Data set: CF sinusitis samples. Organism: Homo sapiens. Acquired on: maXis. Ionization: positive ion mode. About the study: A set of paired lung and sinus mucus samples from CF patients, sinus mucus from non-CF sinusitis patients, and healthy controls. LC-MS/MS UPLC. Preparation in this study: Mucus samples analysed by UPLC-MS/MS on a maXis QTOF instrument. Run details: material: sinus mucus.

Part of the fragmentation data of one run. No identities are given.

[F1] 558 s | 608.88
++++ 50-100%: 158.96 / 200.95 / 336.93
+++ 20-50%: 135.00 / 152.04 / 162.94 / 217.15 / 226.96 / 300.89 / 320.86 / 329.21 / 374.04 / 378.91 / 512.84 / 589.75 / 606.40 / 606.67 / 608.72

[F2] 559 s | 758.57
++++ 50-100%: 184.07
++ 5-20%: 158.97 / 227.96 / 246.14 / 352.90 / 353.92 / 398.91 / 442.91 / 486.89 / 558.78 / 695.46 / 696.44 / 697.48 / 698.48 / 755.46 / 755.55 / 756.56 / 758.58

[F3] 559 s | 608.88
++++ 50-100%: 200.95 / 226.96
+++ 20-50%: 133.98 / 158.97 / 202.61 / 203.32 / 230.93 / 262.91 / 270.98 / 283.26 / 347.28 / 361.84 / 383.79 / 388.86 / 425.88 / 448.85 / 606.69 / 609.28

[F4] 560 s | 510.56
++++ 50-100%: 142.94 / 510.56
+++ 20-50%: 492.55
++ 5-20%: 197.08 / 239.96 / 240.92 / 284.32 / 312.89 / 314.89 / 346.87 / 369.20 / 440.82 / 453.31 / 493.55 / 507.31 / 508.53 / 508.59 / 510.35

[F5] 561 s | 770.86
++++ 50-100%: 184.08 / 226.95
+++ 20-50%: 135.00 / 149.71 / 164.01 / 294.95 / 362.93 / 413.19 / 430.92 / 627.52 / 671.73
++ 5-20%: 185.08 / 215.05 / 414.28 / 589.55 / 603.73 / 734.81 / 770.59

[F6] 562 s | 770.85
++++ 50-100%: 184.07
+++ 20-50%: 226.95 / 362.93 / 430.92
++ 5-20%: 90.97 / 137.13 / 158.96 / 164.01 / 225.06 / 294.95 / 323.88 / 509.16 / 587.81 / 620.81 / 657.07 / 709.52 / 711.52 / 770.60

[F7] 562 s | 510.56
++++ 50-100%: 510.56
+++ 20-50%: 158.96 / 174.10 / 258.28 / 262.91 / 282.32 / 492.53 / 492.56 / 508.55
++ 5-20%: 50.53 / 129.98 / 135.01 / 142.95 / 216.95 / 238.12 / 254.28 / 298.91 / 441.33

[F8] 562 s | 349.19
++++ 50-100%: 349.18
+++ 20-50%: 213.13 / 290.18
++ 5-20%: 184.07 / 221.11 / 305.03
+ 0-5%: 186.41

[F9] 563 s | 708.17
++++ 50-100%: 184.07 / 369.20 / 708.18
+++ 20-50%: 185.07 / 226.95 / 243.94 / 280.90 / 289.14 / 290.16 / 331.25 / 353.28 / 458.84 / 510.33 / 558.74 / 559.49 / 660.79 / 706.38 / 708.17

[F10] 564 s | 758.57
++++ 50-100%: 184.07
++ 5-20%: 90.98 / 146.98 / 158.97 / 185.08 / 186.09 / 203.56 / 216.93 / 337.26 / 344.21 / 378.91 / 569.28 / 572.46 / 573.49 / 682.84 / 697.48 / 756.54 / 758.58

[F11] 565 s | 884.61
++++ 50-100%: 884.61
+++ 20-50%: 49.53 / 185.09 / 186.08 / 224.09 / 270.98 / 311.94 / 339.20 / 404.92 / 477.94 / 605.54 / 634.79 / 762.26 / 775.80 / 809.77 / 817.58 / 882.76 / 884.70

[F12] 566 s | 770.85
++++ 50-100%: 184.07 / 226.95 / 362.93
+++ 20-50%: 294.94 / 430.91
++ 5-20%: 164.00 / 200.95 / 242.93 / 265.25 / 314.91 / 403.24 / 413.26 / 456.63 / 482.37 / 585.53 / 629.55 / 731.51 / 768.53
